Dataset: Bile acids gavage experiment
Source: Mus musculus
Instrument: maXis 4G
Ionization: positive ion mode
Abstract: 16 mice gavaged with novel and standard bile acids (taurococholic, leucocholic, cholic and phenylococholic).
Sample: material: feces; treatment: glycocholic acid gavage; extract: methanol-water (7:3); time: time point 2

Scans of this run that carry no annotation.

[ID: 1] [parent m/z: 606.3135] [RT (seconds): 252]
606.3148 [9%], 459.2705 [9%], 458.2628 [31%], 441.2499 [13%], 440.2528 [54%], 278.1955 [11%]
277.1913 [58%], 263.1378 [10%], 207.1236 [15%], 206.1185 [100%]

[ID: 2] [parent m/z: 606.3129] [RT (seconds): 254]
459.2669 [10%], 458.2635 [34%], 441.2473 [14%], 440.2538 [46%], 293.1838 [11%], 278.1936 [12%]
277.1913 [47%], 236.1288 [11%], 207.1217 [16%], 206.1185 [100%]

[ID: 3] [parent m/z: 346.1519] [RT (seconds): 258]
285.1304 [12%], 283.1238 [36%], 269.1066 [27%], 215.0811 [40%], 170.0798 [10%], 169.0785 [100%]
168.0838 [16%], 156.0814 [13%], 144.0878 [12%], 130.0647 [13%]

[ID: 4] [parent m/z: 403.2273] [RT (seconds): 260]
403.2292 [41%], 332.2169 [11%], 331.2107 [100%], 216.1397 [8%], 203.0625 [9%], 187.1436 [9%]
180.1016 [13%], 177.0581 [9%], 164.0685 [10%], 159.1212 [8%]

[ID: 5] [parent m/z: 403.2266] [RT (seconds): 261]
401.2850 [34%], 331.2088 [100%], 276.1260 [13%], 258.1114 [12%], 208.0696 [12%], 165.0141 [12%]
159.0941 [14%], 141.0736 [11%], 130.0711 [12%], 84.0507 [12%]

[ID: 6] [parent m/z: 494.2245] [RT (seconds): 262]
494.2184 [22%], 355.0844 [12%], 263.0817 [10%], 202.0845 [40%], 184.0756 [100%], 180.1075 [11%]
147.1146 [15%], 135.1212 [9%], 120.0823 [22%], 116.0737 [15%]

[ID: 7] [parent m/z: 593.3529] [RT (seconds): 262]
591.3159 [100%], 590.3107 [9%], 469.2448 [9%], 468.2488 [21%], 467.2343 [20%], 444.2485 [5%]
345.1743 [11%], 344.1726 [30%], 343.1643 [14%], 86.1019 [6%]

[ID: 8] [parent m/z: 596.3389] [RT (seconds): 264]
594.3296 [65%], 593.3348 [50%], 471.2639 [26%], 470.2578 [60%], 469.2496 [60%], 468.2452 [100%]
346.1842 [41%], 345.1821 [93%], 227.1177 [51%], 120.0852 [16%]

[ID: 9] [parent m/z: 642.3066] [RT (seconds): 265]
642.3129 [100%], 500.2427 [6%], 477.2063 [5%], 412.2249 [5%], 406.1299 [11%], 332.1165 [5%]
212.1013 [5%], 177.0564 [7%], 137.0710 [5%], 116.0729 [6%]

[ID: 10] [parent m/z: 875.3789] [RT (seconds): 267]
875.3835 [100%], 593.3296 [13%], 511.2990 [5%], 473.1432 [4%], 447.2656 [6%], 261.1617 [11%]
229.1564 [8%], 227.1740 [6%], 207.0668 [7%], 177.0555 [4%]

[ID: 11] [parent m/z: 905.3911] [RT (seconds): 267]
905.3936 [100%], 594.3368 [1%], 593.3370 [2%], 591.3027 [1%], 512.2936 [1%], 511.2855 [1%]
442.2224 [1%], 263.1390 [1%], 261.1578 [1%], 229.1610 [1%]

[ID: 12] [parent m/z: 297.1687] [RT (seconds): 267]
286.1615 [29%], 285.1595 [100%], 271.1433 [29%], 212.1305 [23%], 211.1228 [28%], 164.0690 [32%]
136.0774 [20%], 126.0950 [34%], 124.0772 [19%], 110.0629 [19%]

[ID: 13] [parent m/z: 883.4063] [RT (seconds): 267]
619.2520 [10%], 618.2523 [40%], 617.2466 [100%], 589.2532 [19%], 493.1937 [9%], 440.1875 [9%]
439.1844 [24%], 422.1585 [8%], 323.0892 [39%], 315.1318 [9%]

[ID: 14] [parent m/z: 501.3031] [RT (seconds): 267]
273.1602 [39%], 246.1669 [21%], 245.1647 [100%], 228.0462 [14%], 217.1710 [56%], 134.0986 [26%]
132.0833 [8%], 116.0744 [22%], 98.1014 [31%], 86.1030 [9%]

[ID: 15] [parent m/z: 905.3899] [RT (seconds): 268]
905.3922 [100%], 903.3766 [7%], 688.3123 [1%], 594.3373 [2%], 593.3359 [4%], 575.2536 [2%]
574.2263 [1%], 482.2245 [5%], 441.1912 [3%], 353.0954 [2%]

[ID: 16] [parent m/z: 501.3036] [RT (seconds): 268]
274.1607 [6%], 273.1583 [32%], 246.1684 [19%], 245.1648 [100%], 229.1546 [6%], 228.0456 [13%]
217.1707 [53%], 134.0989 [13%], 132.0825 [6%], 98.1006 [16%]

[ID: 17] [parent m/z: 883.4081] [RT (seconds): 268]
883.4148 [9%], 619.2534 [10%], 618.2534 [53%], 617.2483 [100%], 615.2335 [17%], 590.2550 [9%]
589.2495 [19%], 493.1992 [12%], 439.1853 [32%], 323.0894 [43%]

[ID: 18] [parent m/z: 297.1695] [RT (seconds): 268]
286.1624 [22%], 285.1602 [100%], 270.1423 [22%], 253.0852 [29%], 211.1269 [32%], 211.0750 [27%]
164.0737 [41%], 136.0788 [49%], 124.0793 [42%], 110.0631 [21%]

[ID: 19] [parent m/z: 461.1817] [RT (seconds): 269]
461.1812 [39%], 459.2825 [31%], 387.0706 [32%], 369.0651 [32%], 271.0919 [23%], 263.1392 [56%]
228.0488 [47%], 170.1196 [71%], 120.0857 [100%], 116.0726 [71%]

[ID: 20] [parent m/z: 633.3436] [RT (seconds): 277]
633.3408 [6%], 405.2009 [21%], 378.2102 [8%], 377.2064 [53%], 369.1333 [6%], 264.1245 [100%]
229.1552 [14%], 180.1038 [8%], 120.0855 [7%], 116.0756 [8%]

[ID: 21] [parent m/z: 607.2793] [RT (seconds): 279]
607.2749 [13%], 605.4119 [4%], 563.2432 [6%], 482.2324 [8%], 304.1723 [8%], 303.1691 [43%]
182.0807 [7%], 181.1064 [9%], 180.1026 [100%], 136.0766 [4%]

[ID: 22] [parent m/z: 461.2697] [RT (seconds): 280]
461.2732 [38%], 459.2719 [9%], 390.2527 [19%], 389.2490 [100%], 285.1206 [6%], 228.0477 [8%]
225.1627 [9%], 136.0616 [6%], 110.0720 [9%], 107.0912 [7%]

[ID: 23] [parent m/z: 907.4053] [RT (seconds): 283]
907.4098 [100%], 905.3900 [6%], 904.3907 [3%], 641.2527 [4%], 440.2078 [3%], 317.2153 [3%]
219.1097 [3%], 180.1022 [4%], 168.0674 [4%], 147.0446 [4%]

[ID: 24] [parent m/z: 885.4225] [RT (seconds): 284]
885.4202 [16%], 620.2714 [34%], 619.2664 [100%], 441.2015 [12%], 371.2581 [7%], 353.1094 [15%]
268.1747 [16%], 267.1708 [99%], 213.1258 [7%], 137.0620 [10%]

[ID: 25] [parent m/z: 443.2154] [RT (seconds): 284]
441.3023 [16%], 426.2451 [15%], 267.1723 [31%], 250.1431 [23%], 201.0791 [13%], 183.1142 [12%]
177.0560 [21%], 148.0060 [24%], 145.0345 [13%], 137.0638 [100%]

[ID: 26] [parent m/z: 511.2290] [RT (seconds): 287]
431.2851 [11%], 414.2772 [19%], 413.2634 [45%], 412.2478 [12%], 411.2498 [42%], 397.3014 [13%]
331.0803 [14%], 185.0767 [12%], 184.0734 [100%], 159.1149 [12%]

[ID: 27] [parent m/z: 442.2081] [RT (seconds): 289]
439.1849 [12%], 422.1599 [18%], 351.0857 [17%], 308.0681 [15%], 267.1693 [11%], 250.1425 [14%]
243.2111 [10%], 177.0543 [13%], 137.0644 [100%], 120.0853 [11%]

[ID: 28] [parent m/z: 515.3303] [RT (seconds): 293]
515.3311 [100%], 513.3162 [20%], 513.2321 [7%], 512.2941 [8%], 415.2750 [10%], 414.2666 [21%]
247.0995 [10%], 190.1227 [9%], 162.0527 [13%], 144.0861 [9%]

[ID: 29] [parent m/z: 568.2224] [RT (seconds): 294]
545.2068 [52%], 528.1995 [38%], 527.1983 [100%], 509.1964 [19%], 465.2470 [30%], 447.2399 [60%]
429.2293 [49%], 411.2197 [45%], 373.2715 [18%], 355.2641 [66%]

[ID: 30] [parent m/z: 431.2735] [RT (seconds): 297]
431.2728 [100%], 225.1654 [8%], 171.1154 [11%], 159.1162 [7%], 147.1175 [13%], 146.0263 [8%]
145.1015 [14%], 121.0984 [8%], 107.0888 [8%], 91.0560 [10%]

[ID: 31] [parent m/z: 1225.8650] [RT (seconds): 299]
819.5897 [15%], 818.5831 [49%], 817.5807 [100%], 410.2967 [4%], 409.2940 [16%], 392.2873 [9%]
391.2816 [34%], 374.2761 [12%], 373.2715 [45%], 355.2616 [12%]

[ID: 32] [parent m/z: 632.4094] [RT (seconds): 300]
632.4084 [16%], 465.2748 [10%], 432.2852 [10%], 431.2753 [51%], 391.2821 [10%], 374.2738 [22%]
373.2715 [72%], 356.2658 [42%], 355.2639 [100%], 159.1236 [12%]

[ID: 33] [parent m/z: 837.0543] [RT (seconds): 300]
632.9128 [7%], 632.4120 [10%], 449.2832 [4%], 432.2778 [20%], 431.2749 [100%], 427.3233 [4%]
426.3192 [15%], 374.2748 [4%], 373.2714 [13%], 355.2629 [7%]

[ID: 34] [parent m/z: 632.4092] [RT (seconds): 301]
432.2755 [12%], 431.2756 [31%], 391.2768 [12%], 374.2792 [13%], 373.2709 [64%], 356.2681 [22%]
355.2606 [100%], 337.2536 [15%], 177.0533 [11%], 159.1211 [13%]

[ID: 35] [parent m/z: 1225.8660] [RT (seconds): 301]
818.5872 [10%], 817.5839 [14%], 431.2761 [4%], 409.2888 [8%], 392.2883 [9%], 391.2825 [38%]
374.2760 [25%], 373.2719 [100%], 356.2644 [8%], 355.2620 [27%]

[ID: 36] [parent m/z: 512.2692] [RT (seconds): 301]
512.2679 [100%], 465.2445 [15%], 447.2487 [11%], 416.2220 [14%], 415.2180 [42%], 413.2657 [15%]
370.2131 [13%], 369.2115 [39%], 302.1338 [36%], 283.1420 [9%]

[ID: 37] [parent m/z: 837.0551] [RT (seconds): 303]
449.2876 [2%], 432.2785 [18%], 431.2743 [100%], 429.2595 [3%], 426.3192 [4%], 391.2849 [4%]
374.2739 [3%], 373.2720 [13%], 355.2622 [6%]

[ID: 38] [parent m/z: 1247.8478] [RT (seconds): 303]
841.5674 [3%], 840.5663 [15%], 839.5643 [18%], 472.3074 [2%], 449.2955 [2%], 432.2778 [28%]
431.2739 [100%], 373.2706 [5%]

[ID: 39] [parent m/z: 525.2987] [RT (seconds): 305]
525.3005 [100%], 523.2866 [8%], 507.2944 [8%], 447.2358 [7%], 413.2958 [7%], 395.2945 [8%]
228.1578 [6%], 197.1323 [9%], 149.0993 [7%], 107.0905 [7%]

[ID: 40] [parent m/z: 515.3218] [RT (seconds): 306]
513.2888 [26%], 512.2661 [25%], 416.2285 [15%], 361.2881 [18%], 302.1310 [20%], 287.1738 [23%]
260.1775 [20%], 259.1779 [100%], 146.0980 [36%], 112.1169 [20%]

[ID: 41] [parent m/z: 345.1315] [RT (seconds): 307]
253.0857 [17%], 225.0914 [3%], 212.0796 [14%], 211.0752 [100%], 171.1146 [4%], 147.1198 [3%]
146.0668 [4%], 135.1199 [4%], 131.0880 [3%], 95.0897 [3%]

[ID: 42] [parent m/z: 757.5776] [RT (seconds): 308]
401.2826 [12%], 380.2935 [15%], 379.2930 [100%], 373.2756 [12%], 365.3235 [10%], 361.2827 [55%]
355.2706 [11%], 328.1281 [9%], 327.1262 [8%], 285.1165 [11%]

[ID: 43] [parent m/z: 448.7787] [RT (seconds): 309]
447.2405 [100%], 430.2312 [8%], 429.2291 [20%], 373.2713 [9%], 356.2664 [12%], 355.2619 [36%]
337.2519 [8%], 195.1403 [8%], 159.1199 [14%], 105.0740 [6%]

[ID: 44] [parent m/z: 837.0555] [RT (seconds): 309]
633.4150 [6%], 632.9130 [14%], 632.4109 [17%], 432.2780 [18%], 431.2743 [100%], 426.3193 [3%]
391.2813 [4%], 373.2723 [3%]

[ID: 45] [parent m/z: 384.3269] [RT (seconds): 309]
365.3209 [17%], 349.2906 [24%], 348.2871 [100%], 330.2770 [19%], 147.1197 [15%], 133.1035 [16%]
121.1055 [14%], 119.0914 [13%], 95.0907 [22%], 93.0758 [15%]

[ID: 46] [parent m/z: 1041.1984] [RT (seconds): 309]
839.5588 [10%], 838.0643 [13%], 837.5621 [41%], 837.0576 [81%], 836.5577 [76%], 633.4158 [41%]
632.9141 [75%], 632.4120 [100%], 391.2838 [22%], 373.2705 [18%]

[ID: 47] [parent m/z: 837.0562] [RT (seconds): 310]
633.4138 [5%], 632.9124 [13%], 632.4107 [16%], 449.2855 [3%], 432.2779 [18%], 431.2743 [100%]
426.3198 [6%], 391.2832 [5%], 373.2724 [4%]

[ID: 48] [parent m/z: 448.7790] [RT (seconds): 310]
447.2397 [100%], 446.2732 [12%], 429.2312 [15%], 411.2193 [6%], 373.2711 [14%], 356.2661 [14%]
355.2611 [47%], 337.2516 [11%], 161.1356 [8%], 159.1159 [11%]

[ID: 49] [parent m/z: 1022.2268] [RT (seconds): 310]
819.5850 [7%], 818.5816 [25%], 817.5801 [45%], 613.2773 [7%], 393.2883 [4%], 392.2868 [30%]
391.2822 [100%], 374.2744 [12%], 373.2729 [52%], 355.2582 [11%]

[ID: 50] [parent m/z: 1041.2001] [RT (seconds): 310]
838.0601 [19%], 837.5568 [38%], 837.0533 [58%], 836.5559 [61%], 633.9124 [14%], 633.4108 [44%]
632.9097 [61%], 632.4064 [100%], 391.2844 [50%], 373.2721 [34%]

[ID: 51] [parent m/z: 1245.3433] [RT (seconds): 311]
840.5656 [36%], 839.5643 [100%], 837.5626 [31%], 837.0577 [33%], 836.5670 [20%], 817.5824 [16%]
431.2746 [44%], 427.3244 [18%], 426.3202 [44%], 391.2851 [16%]

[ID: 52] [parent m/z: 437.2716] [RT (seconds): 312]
435.2593 [100%], 419.3198 [94%], 304.2299 [66%], 273.1874 [62%], 231.1208 [79%], 161.1369 [69%]
157.1060 [65%], 137.0611 [63%], 109.1051 [70%], 105.0727 [77%]

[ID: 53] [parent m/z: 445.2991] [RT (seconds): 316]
445.3032 [100%], 428.2488 [4%], 427.3010 [4%], 427.2446 [15%], 216.1070 [5%], 181.0975 [11%]
153.1010 [15%], 138.0930 [3%], 109.1041 [5%], 95.0904 [3%]

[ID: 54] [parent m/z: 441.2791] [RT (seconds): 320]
441.2790 [100%], 429.2265 [10%], 333.1721 [10%], 264.0860 [11%], 263.0834 [57%], 206.0860 [14%]
188.0663 [10%], 177.0569 [9%], 134.0381 [9%], 120.0869 [18%]

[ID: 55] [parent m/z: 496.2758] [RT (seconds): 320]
496.2762 [100%], 465.2526 [12%], 453.2603 [15%], 447.2434 [13%], 399.2221 [86%], 353.2152 [49%]
286.1401 [29%], 267.1423 [11%], 154.0884 [11%], 151.0792 [11%]

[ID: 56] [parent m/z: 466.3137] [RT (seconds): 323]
466.3121 [56%], 445.2254 [16%], 407.2410 [15%], 306.2194 [16%], 305.2095 [84%], 277.2147 [21%]
145.1045 [10%], 144.1024 [14%], 123.0467 [100%], 85.0360 [31%]

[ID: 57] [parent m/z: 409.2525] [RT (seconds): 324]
409.2555 [100%], 363.3026 [16%], 362.3071 [38%], 263.0828 [67%], 197.1338 [15%], 159.1191 [18%]
157.1038 [19%], 147.1210 [23%], 145.1036 [21%], 133.1065 [21%]

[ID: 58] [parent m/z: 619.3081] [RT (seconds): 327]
619.3096 [100%], 540.0091 [49%], 522.2499 [35%], 520.2668 [75%], 504.2503 [23%], 502.2599 [67%]
484.2476 [66%], 477.9887 [24%], 395.2504 [63%], 148.0078 [40%]

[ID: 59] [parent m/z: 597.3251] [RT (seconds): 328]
463.2723 [23%], 462.2644 [100%], 338.2538 [24%], 337.2500 [61%], 319.2390 [37%], 238.0881 [53%]
227.1428 [27%], 210.0925 [26%], 180.1039 [38%], 126.0244 [21%]

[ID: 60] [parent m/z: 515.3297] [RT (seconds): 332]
515.3370 [100%], 513.3492 [26%], 513.2888 [10%], 495.3020 [12%], 449.2599 [17%], 367.2203 [11%]
237.1479 [13%], 225.1155 [27%], 195.0970 [9%], 184.0751 [24%]

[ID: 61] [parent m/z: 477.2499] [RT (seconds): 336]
449.2545 [61%], 432.2496 [16%], 431.2414 [37%], 413.2322 [16%], 355.2092 [14%], 303.1675 [15%]
242.0723 [21%], 181.1037 [16%], 180.1035 [100%], 177.0607 [14%]

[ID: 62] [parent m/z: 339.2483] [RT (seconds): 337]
258.0650 [18%], 242.0693 [40%], 240.0549 [23%], 224.0580 [15%], 206.0498 [11%], 204.0332 [10%]
181.1072 [18%], 180.1032 [100%], 138.0942 [14%], 120.0858 [10%]

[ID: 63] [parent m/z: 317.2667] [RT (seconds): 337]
258.0616 [23%], 242.0671 [29%], 240.0542 [23%], 214.0744 [18%], 196.0650 [19%], 180.1031 [100%]
121.0948 [20%], 109.1047 [20%], 95.0907 [27%], 93.0738 [17%]

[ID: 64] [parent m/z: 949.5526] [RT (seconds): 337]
637.2825 [5%], 635.3031 [9%], 634.3005 [46%], 633.2921 [100%], 631.2729 [12%], 537.2409 [5%]
536.2349 [8%], 508.2134 [7%], 263.1396 [5%], 180.1037 [5%]

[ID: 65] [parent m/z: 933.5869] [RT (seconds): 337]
619.3347 [11%], 618.3292 [42%], 617.3266 [100%], 616.3129 [6%], 615.3041 [8%], 521.2789 [3%]
520.2694 [6%], 325.1496 [8%], 315.1668 [8%], 313.1520 [8%]

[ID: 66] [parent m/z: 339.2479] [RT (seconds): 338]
258.0666 [12%], 243.0720 [11%], 242.0706 [50%], 240.0529 [20%], 224.0596 [14%], 206.0504 [18%]
181.1060 [17%], 180.1033 [100%], 138.0952 [12%], 120.0868 [9%]

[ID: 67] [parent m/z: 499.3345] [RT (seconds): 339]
499.3381 [100%], 497.3216 [28%], 459.3322 [7%], 425.1841 [11%], 413.2694 [8%], 211.1487 [16%]
185.1327 [8%], 180.1037 [35%], 161.1365 [9%], 136.0852 [8%]

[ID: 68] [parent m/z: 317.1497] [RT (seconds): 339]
258.0644 [18%], 242.0696 [31%], 240.0524 [23%], 224.0593 [12%], 222.0421 [5%], 206.0503 [7%]
181.1066 [12%], 180.1036 [100%], 138.0950 [6%], 124.0798 [11%]

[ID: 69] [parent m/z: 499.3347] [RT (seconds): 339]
499.3357 [100%], 497.3229 [19%], 497.2859 [9%], 481.3206 [9%], 479.3023 [6%], 462.2708 [7%]
443.1963 [6%], 413.2628 [11%], 208.0664 [12%], 180.1054 [13%]

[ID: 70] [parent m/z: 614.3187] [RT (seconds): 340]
462.2682 [9%], 326.1564 [9%], 325.1522 [63%], 315.1680 [25%], 314.1479 [8%], 313.1513 [100%]
303.1699 [19%], 208.0618 [10%], 202.0851 [15%], 180.1031 [19%]

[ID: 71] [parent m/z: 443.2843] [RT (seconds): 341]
443.2853 [100%], 441.2787 [12%], 254.2027 [3%], 239.1788 [3%], 215.1608 [3%], 177.1327 [3%]
173.1360 [4%], 159.1134 [3%], 133.1052 [6%], 110.0736 [4%]

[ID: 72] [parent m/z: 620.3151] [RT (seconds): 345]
620.3185 [52%], 540.0019 [15%], 520.2695 [16%], 502.2580 [11%], 484.2431 [16%], 315.1703 [10%]
231.0458 [12%], 230.0433 [100%], 202.0826 [16%], 148.0057 [13%]

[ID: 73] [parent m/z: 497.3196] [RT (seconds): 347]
497.3190 [100%], 495.2887 [7%], 462.2667 [8%], 431.2463 [13%], 413.2726 [8%], 289.1476 [6%]
235.1485 [7%], 227.1441 [8%], 184.0809 [9%], 121.1017 [8%]

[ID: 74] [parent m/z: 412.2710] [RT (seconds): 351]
410.2616 [13%], 409.2563 [11%], 358.2798 [32%], 357.2789 [100%], 339.2646 [12%], 215.1747 [12%]
201.1616 [10%], 181.1179 [11%], 175.1512 [20%], 161.1327 [11%]

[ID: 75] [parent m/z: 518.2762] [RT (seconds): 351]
515.3378 [21%], 467.2693 [67%], 465.2514 [55%], 450.2596 [25%], 449.2566 [100%], 447.2416 [28%]
432.2397 [26%], 431.2441 [87%], 414.2362 [26%], 413.2385 [41%]

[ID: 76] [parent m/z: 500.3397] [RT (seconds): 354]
500.3395 [100%], 498.3214 [8%], 497.3119 [15%], 465.2519 [7%], 413.2592 [8%], 396.2607 [10%]
349.2313 [8%], 205.1243 [9%], 177.0537 [8%], 175.1219 [7%]

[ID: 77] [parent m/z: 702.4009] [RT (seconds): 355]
587.3399 [7%], 475.2651 [3%], 474.2539 [13%], 446.2647 [4%], 335.1827 [4%], 334.1830 [20%]
333.1781 [100%], 315.1675 [5%], 287.1751 [8%], 229.1527 [7%]

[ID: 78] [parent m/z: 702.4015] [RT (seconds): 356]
474.2547 [7%], 447.2642 [3%], 446.2635 [7%], 430.2323 [4%], 334.1825 [20%], 333.1797 [100%]
315.1732 [5%], 287.1746 [14%], 229.1515 [5%], 215.1404 [5%]

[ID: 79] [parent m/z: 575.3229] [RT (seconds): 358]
319.1819 [26%], 300.1795 [7%], 299.1742 [40%], 272.1810 [13%], 271.1805 [100%], 229.1526 [9%]
206.1001 [9%], 172.1181 [12%], 158.0991 [11%], 124.1148 [11%]

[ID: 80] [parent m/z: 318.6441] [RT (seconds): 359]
300.0354 [21%], 283.0342 [18%], 282.0273 [100%], 264.0190 [21%], 256.0470 [35%], 254.0313 [9%]
246.0069 [22%], 238.0346 [12%], 228.0503 [10%], 165.0895 [12%]

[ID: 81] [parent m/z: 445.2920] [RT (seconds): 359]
443.2868 [36%], 428.2086 [100%], 427.2845 [36%], 359.1447 [40%], 282.0294 [39%], 191.1077 [100%]
148.1246 [39%], 135.1198 [44%], 133.0985 [42%], 117.0757 [39%]

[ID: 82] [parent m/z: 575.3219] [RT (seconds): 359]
412.2628 [9%], 319.1795 [21%], 299.1737 [42%], 272.1798 [19%], 271.1783 [100%], 229.1554 [8%]
206.1008 [9%], 159.1163 [7%], 158.0999 [13%], 124.1170 [8%]

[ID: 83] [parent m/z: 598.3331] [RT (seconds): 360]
356.2651 [13%], 355.2630 [48%], 209.0648 [11%], 208.0610 [100%], 191.0541 [10%], 190.0506 [63%]
180.1024 [7%], 163.0626 [11%], 162.0567 [92%], 146.0624 [6%]

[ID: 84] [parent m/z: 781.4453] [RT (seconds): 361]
439.1992 [9%], 438.1941 [27%], 437.1913 [100%], 369.2595 [4%], 368.2433 [4%], 367.2454 [19%]
367.2092 [4%], 365.2259 [3%], 355.2548 [3%], 277.1388 [2%]

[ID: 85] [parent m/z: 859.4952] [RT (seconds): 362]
794.4475 [7%], 636.2763 [7%], 445.3008 [10%], 443.2809 [7%], 438.1931 [31%], 438.1523 [6%]
437.1894 [100%], 355.2595 [15%], 337.2524 [6%], 208.0609 [18%]

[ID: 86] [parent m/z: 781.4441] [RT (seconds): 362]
636.2975 [6%], 439.2553 [7%], 438.1917 [31%], 437.1912 [100%], 367.2408 [27%], 365.3139 [7%]
356.2699 [6%], 355.2577 [13%], 208.0687 [13%], 161.0606 [6%]

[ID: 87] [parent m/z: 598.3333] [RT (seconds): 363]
356.2651 [9%], 355.2625 [38%], 245.1508 [4%], 209.0638 [7%], 208.0609 [65%], 199.1491 [3%]
191.0545 [6%], 190.0513 [52%], 163.0602 [10%], 162.0568 [100%]

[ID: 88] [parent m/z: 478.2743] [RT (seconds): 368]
476.3480 [44%], 449.2554 [23%], 307.2805 [49%], 306.2761 [100%], 271.1785 [53%], 206.1010 [29%]
189.1303 [14%], 172.1212 [15%], 158.0995 [42%], 149.0991 [21%]

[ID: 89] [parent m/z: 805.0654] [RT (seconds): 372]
609.4213 [11%], 608.9208 [26%], 608.4189 [30%], 433.2908 [17%], 416.2832 [18%], 415.2800 [100%]
410.3247 [9%], 375.2877 [4%], 358.2808 [4%], 357.2765 [15%]

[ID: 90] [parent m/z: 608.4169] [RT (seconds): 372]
608.4188 [6%], 467.2674 [7%], 450.2566 [2%], 449.2547 [9%], 431.2444 [3%], 412.2773 [4%]
359.2837 [5%], 358.2808 [22%], 357.2772 [100%], 339.2661 [5%]

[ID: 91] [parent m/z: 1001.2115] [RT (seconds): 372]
823.5424 [4%], 805.5767 [5%], 805.0695 [10%], 804.5680 [10%], 610.4150 [5%], 609.9233 [11%]
609.4225 [35%], 608.9218 [66%], 608.4192 [100%], 357.2772 [10%]

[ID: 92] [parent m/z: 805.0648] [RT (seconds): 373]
609.4228 [7%], 608.9207 [16%], 608.4189 [19%], 434.2951 [3%], 433.2907 [17%], 416.2834 [18%]
415.2799 [100%], 410.3235 [6%], 358.2810 [4%], 357.2770 [13%]

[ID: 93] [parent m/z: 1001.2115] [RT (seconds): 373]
823.5385 [15%], 806.0539 [11%], 805.5725 [23%], 805.0623 [17%], 804.5831 [11%], 609.9274 [17%]
609.4253 [46%], 608.9213 [86%], 608.4196 [100%], 357.2775 [21%]

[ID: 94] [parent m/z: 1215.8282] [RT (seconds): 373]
827.5284 [3%], 826.5328 [3%], 825.5538 [13%], 824.5411 [47%], 823.5370 [100%], 822.5424 [3%]
821.5099 [4%], 431.2544 [15%], 415.2816 [4%], 357.2789 [3%]

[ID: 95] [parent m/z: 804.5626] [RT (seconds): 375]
608.4221 [6%], 433.2914 [14%], 416.2845 [16%], 415.2797 [86%], 414.2689 [24%], 413.2645 [100%]
410.3261 [8%], 408.3085 [5%], 358.2815 [4%], 357.2765 [12%]

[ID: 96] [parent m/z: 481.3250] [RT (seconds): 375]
481.3264 [100%], 449.2572 [18%], 437.2636 [61%], 435.2448 [21%], 414.2351 [18%], 397.2592 [20%]
337.2743 [20%], 313.2183 [16%], 306.2744 [34%], 133.1064 [17%]

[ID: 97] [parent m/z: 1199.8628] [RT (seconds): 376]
809.5753 [11%], 808.5723 [25%], 807.5730 [43%], 805.4563 [8%], 434.2915 [8%], 433.2893 [12%]
416.2877 [22%], 415.2805 [100%], 414.2664 [9%], 413.2659 [28%]

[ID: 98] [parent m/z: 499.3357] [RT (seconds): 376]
499.3378 [100%], 497.3209 [19%], 333.2353 [3%], 311.1559 [2%], 275.1711 [2%], 195.0032 [7%]
184.0748 [6%], 180.1062 [2%], 177.0536 [2%], 161.1360 [2%]

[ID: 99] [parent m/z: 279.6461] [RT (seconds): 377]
241.1013 [11%], 240.0991 [28%], 228.9811 [15%], 216.9781 [21%], 190.9610 [18%], 184.0741 [100%]
125.0040 [28%], 107.0898 [12%], 104.1101 [25%], 86.1025 [17%]

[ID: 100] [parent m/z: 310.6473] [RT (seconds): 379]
284.0434 [18%], 266.0325 [100%], 248.0222 [27%], 240.0547 [22%], 239.1810 [10%], 238.0401 [24%]
230.0117 [15%], 222.0396 [13%], 186.0237 [11%], 185.1323 [15%]
